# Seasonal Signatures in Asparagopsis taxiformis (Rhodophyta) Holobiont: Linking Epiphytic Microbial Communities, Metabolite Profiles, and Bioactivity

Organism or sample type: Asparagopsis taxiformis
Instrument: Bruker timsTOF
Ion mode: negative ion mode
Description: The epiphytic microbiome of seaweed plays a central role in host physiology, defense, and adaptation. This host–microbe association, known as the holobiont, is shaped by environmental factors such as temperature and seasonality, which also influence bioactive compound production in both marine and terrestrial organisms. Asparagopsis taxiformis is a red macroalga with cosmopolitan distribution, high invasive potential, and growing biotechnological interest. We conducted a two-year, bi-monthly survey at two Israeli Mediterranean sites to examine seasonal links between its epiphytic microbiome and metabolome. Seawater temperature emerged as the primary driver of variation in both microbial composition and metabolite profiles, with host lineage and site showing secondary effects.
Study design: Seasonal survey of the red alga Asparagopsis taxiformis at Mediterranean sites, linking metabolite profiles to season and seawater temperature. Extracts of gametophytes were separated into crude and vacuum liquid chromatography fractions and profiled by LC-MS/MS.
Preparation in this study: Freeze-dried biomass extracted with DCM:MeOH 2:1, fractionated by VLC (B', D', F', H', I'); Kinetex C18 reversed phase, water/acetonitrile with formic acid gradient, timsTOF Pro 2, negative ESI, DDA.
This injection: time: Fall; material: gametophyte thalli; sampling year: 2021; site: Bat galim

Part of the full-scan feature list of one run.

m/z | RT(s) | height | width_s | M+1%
482.8715 | 730 | 1.9e3 | 21 | -
468.8537 | 730 | 1.7e3 | 9 | -
746.7484 | 730 | 1.7e3 | 13 | -
738.7580 | 730 | 1.6e3 | 11 | -
364.8789 | 730 | 1.2e3 | 17 | -
546.8253 | 731 | 4.8e3 | 26 | -
140.9782 | 731 | 3.9e3 | 47 | -
665.7799 | 731 | 3.1e3 | 18 | -
587.7998 | 731 | 2.4e3 | 21 | -
930.6895 | 731 | 2.3e3 | 23 | -
246.9427 | 731 | 2.1e3 | 37 | -
284.8677 | 731 | 1.8e3 | 36 | -
771.7432 | 731 | 1.7e3 | 13 | -
184.9681 | 731 | 1.6e3 | 31 | -
425.8491 | 731 | 1.4e3 | 21 | -
718.7614 | 732 | 4.3e3 | 23 | -
408.8556 | 732 | 3.3e3 | 24 | -
632.7944 | 732 | 3.2e3 | 18 | -
685.7765 | 732 | 2.4e3 | 20 | -
381.8771 | 732 | 2.2e3 | 18 | -
373.8858 | 732 | 1.9e3 | 22 | -
328.8907 | 732 | 1.7e3 | 13 | -
534.8202 | 732 | 1.6e3 | 25 | -
361.8836 | 732 | 1.6e3 | 11 | -
142.9963 | 732 | 1.5e3 | 27 | -
160.9498 | 732 | 1.5e3 | 7 | -
758.7518 | 732 | 1.3e3 | 13 | -
162.9603 | 733 | 4.1e3 | 41 | -
310.9353 | 733 | 2.5e3 | 42 | -
355.8736 | 733 | 2.3e3 | 26 | -
401.3709 | 733 | 1.6e3 | 10 | -
331.8937 | 733 | 1.6e3 | 11 | -
350.8702 | 734 | 4.4e3 | 41 | -
272.8838 | 734 | 3.5e3 | 64 | -
270.9428 | 734 | 2.4e3 | 39 | -
562.8001 | 734 | 2.2e3 | 33 | -
204.9708 | 734 | 2.0e3 | 36 | -
375.8554 | 734 | 1.7e3 | 18 | -
375.8703 | 736 | 3.1e3 | 25 | -
620.7852 | 736 | 2.4e3 | 20 | -
628.7709 | 736 | 2.4e3 | 29 | -
646.7869 | 736 | 1.7e3 | 21 | -
840.6983 | 736 | 1.7e3 | 22 | -
216.9342 | 736 | 1.7e3 | 22 | -
178.9632 | 736 | 1.6e3 | 20 | -
351.8909 | 736 | 1.5e3 | 17 | -
376.9069 | 737 | 3.6e3 | 32 | -
641.7779 | 737 | 2.2e3 | 23 | -
670.7566 | 737 | 2.0e3 | 32 | -
555.8091 | 737 | 1.9e3 | 15 | -
734.7349 | 737 | 1.7e3 | 24 | -
694.7602 | 737 | 1.4e3 | 13 | -
482.8314 | 738 | 1.3e3 | 12 | -
608.7918 | 738 | 1.3e3 | 12 | -
376.8662 | 739 | 2.2e3 | 24 | -
368.8846 | 739 | 2.0e3 | 29 | -
410.8608 | 739 | 1.8e3 | 13 | -
449.8443 | 739 | 1.8e3 | 16 | -
166.9575 | 740 | 2.1e3 | 44 | -
350.8397 | 740 | 1.7e3 | 35 | -
402.8675 | 740 | 1.5e3 | 24 | -
596.7840 | 740 | 1.3e3 | 21 | -
244.9061 | 741 | 2.9e3 | 47 | -
458.8274 | 741 | 2.6e3 | 48 | -
429.8484 | 741 | 1.6e3 | 19 | -
323.8843 | 741 | 1.5e3 | 14 | -
396.8622 | 742 | 2.6e3 | 24 | -
404.8537 | 742 | 1.5e3 | 13 | -
446.8415 | 742 | 1.5e3 | 12 | -
393.8593 | 742 | 1.4e3 | 15 | -
470.8365 | 742 | 1.4e3 | 14 | -
476.8369 | 743 | 2.3e3 | 27 | -
385.8712 | 743 | 1.7e3 | 13 | -
348.8893 | 743 | 1.5e3 | 14 | -
638.7721 | 743 | 1.2e3 | 7 | -
436.8445 | 744 | 3.6e3 | 34 | -
564.7920 | 744 | 2.5e3 | 30 | -
492.8128 | 746 | 1.3e3 | 12 | -
304.9012 | 747 | 2.3e3 | 45 | -
340.8770 | 747 | 1.3e3 | 9 | -
370.8726 | 750 | 3.9e3 | 38 | -
472.8187 | 753 | 1.5e3 | 14 | -
220.9184 | 754 | 1.4e3 | 6 | -
264.9086 | 755 | 4.2e3 | 48 | -
330.8804 | 755 | 2.9e3 | 37 | -
406.8490 | 756 | 1.5e3 | 23 | -
340.8777 | 757 | 1.4e3 | 10 | -
388.8394 | 758 | 1.7e3 | 32 | -
224.9162 | 760 | 4.4e3 | 84 | -
198.9367 | 760 | 2.2e3 | 80 | -
424.8168 | 761 | 1.4e3 | 13 | -
420.8261 | 767 | 1.9e3 | 46 | -
400.8237 | 767 | 1.2e3 | 7 | -
158.9441 | 768 | 2.4e3 | 85 | -
340.8596 | 771 | 1.8e3 | 40 | -
398.8431 | 771 | 1.6e3 | 34 | -
133.0145 | 771 | 1.2e3 | 19 | -
300.8851 | 772 | 1.9e3 | 65 | -
198.9183 | 774 | 2.2e3 | 53 | -
300.8675 | 774 | 1.4e3 | 28 | -
220.9002 | 775 | 2.3e3 | 62 | -
172.9581 | 777 | 1.6e3 | 41 | -
482.7967 | 777 | 1.4e3 | 14 | -
260.8928 | 778 | 2.9e3 | 59 | -
362.8411 | 778 | 1.6e3 | 37 | -
196.8962 | 779 | 1.1e3 | 7 | -
174.9473 | 780 | 1.7e3 | 28 | -
318.8770 | 781 | 1.8e3 | 38 | -
278.8850 | 782 | 1.5e3 | 19 | -
256.9025 | 783 | 2.2e3 | 41 | -
438.8318 | 783 | 1.2e3 | 7 | -
304.9015 | 811 | 1.5e3 | 20 | -
436.8437 | 813 | 2.2e3 | 31 | -
204.9710 | 813 | 1.7e3 | 30 | -
176.8956 | 815 | 1.1e3 | 6 | -
476.8365 | 816 | 1.5e3 | 9 | -
367.8828 | 816 | 1.4e3 | 7 | -
394.8515 | 817 | 1.6e3 | 31 | -
458.8266 | 817 | 1.3e3 | 13 | -
376.9069 | 818 | 1.8e3 | 33 | -
456.8348 | 819 | 2.0e3 | 31 | -
270.9427 | 819 | 1.8e3 | 40 | -
612.7969 | 820 | 1.8e3 | 8 | -
144.9647 | 821 | 3.8e3 | 15 | -
299.0447 | 821 | 3.2e3 | 14 | -
512.9811 | 823 | 2.2e3 | 6 | -
341.0446 | 823 | 1.8e3 | 5 | -
472.9887 | 823 | 1.7e3 | 5 | -
301.0524 | 824 | 4.5e3 | 10 | -
407.0163 | 824 | 2.3e3 | 6 | -
321.0810 | 824 | 1.6e3 | 6 | -
355.1507 | 825 | 3.0e3 | 5 | -
182.9888 | 826 | 3.3e3 | 29 | -
244.9062 | 826 | 3.2e3 | 36 | -
416.8999 | 828 | 1.4e3 | 16 | -
440.8606 | 829 | 4.4e3 | 32 | -
204.9134 | 829 | 4.1e3 | 44 | -
310.8780 | 829 | 3.6e3 | 39 | -
161.1006 | 829 | 1.5e3 | 5 | -
246.9426 | 829 | 1.3e3 | 25 | -
140.9783 | 830 | 4.2e3 | 43 | -
506.8324 | 830 | 2.9e3 | 32 | -
222.9155 | 830 | 1.6e3 | 25 | -
284.8676 | 830 | 1.6e3 | 31 | -
310.9353 | 830 | 1.5e3 | 34 | -
434.8539 | 830 | 1.5e3 | 30 | -
392.8551 | 830 | 1.5e3 | 23 | -
162.9603 | 831 | 3.6e3 | 41 | -
416.8420 | 831 | 3.2e3 | 27 | -
157.1230 | 831 | 1.7e3 | 5 | -
546.8256 | 831 | 1.6e3 | 14 | -
350.8704 | 833 | 3.5e3 | 36 | -
244.8750 | 833 | 3.3e3 | 37 | -
156.9211 | 833 | 1.7e3 | 29 | -
209.1551 | 835 | 2.5e3 | 4 | -
350.8395 | 835 | 1.7e3 | 16 | -
288.8881 | 835 | 1.2e3 | 9 | -
292.1926 | 836 | 4.7e3 | 5 | -
166.9575 | 836 | 2.0e3 | 49 | -
265.1478 | 837 | 3.6e3 | 4 | -
352.8629 | 838 | 2.7e3 | 51 | -
206.1552 | 839 | 2.9e3 | 4 | -
311.1689 | 840 | 4.2e3 | 5 | -
171.1391 | 840 | 2.7e3 | 5 | -
286.8910 | 841 | 2.5e3 | 36 | -
305.2159 | 842 | 3.3e3 | 7 | -
325.1846 | 844 | 4.1e3 | 5 | -
116.9619 | 844 | 1.2e3 | 6 | -
116.9726 | 846 | 1.2e3 | 10 | -
119.9473 | 848 | 1.3e3 | 14 | -
339.1995 | 849 | 2.7e3 | 5 | -
180.9264 | 849 | 1.8e3 | 30 | -
473.2823 | 853 | 3.3e3 | 5 | -
221.0672 | 856 | 1.7e3 | 41 | -
156.9213 | 857 | 1.3e3 | 9 | -
443.1419 | 858 | 2.0e3 | 34 | -
199.1705 | 859 | 4.6e3 | 5 | -
367.1643 | 860 | 1.6e3 | 22 | -
467.2311 | 861 | 2.6e3 | 36 | -
116.9622 | 861 | 1.7e3 | 17 | -
172.8432 | 862 | 2.3e3 | 45 | -
489.2687 | 863 | 1.3e3 | 31 | -
474.3876 | 864 | 3.9e3 | 32 | -
617.4817 | 864 | 2.3e3 | 26 | -
327.1797 | 864 | 1.9e3 | 29 | -
453.2705 | 865 | 2.9e3 | 34 | -
419.1516 | 865 | 2.3e3 | 22 | -
216.8330 | 865 | 1.7e3 | 24 | -
449.2943 | 865 | 1.5e3 | 16 | -
240.0793 | 865 | 1.4e3 | 14 | -
225.1862 | 866 | 3.2e3 | 5 | -
429.2473 | 866 | 3.2e3 | 44 | -
533.3518 | 866 | 2.9e3 | 32 | -
701.5936 | 866 | 2.3e3 | 30 | 63
100.9336 | 866 | 2.2e3 | 33 | -
700.3239 | 866 | 1.5e3 | 24 | -
641.5729 | 867 | 2.0e3 | 35 | 55
446.2419 | 867 | 2.0e3 | 21 | -
343.2679 | 867 | 1.9e3 | 28 | -
587.3397 | 867 | 1.5e3 | 20 | -
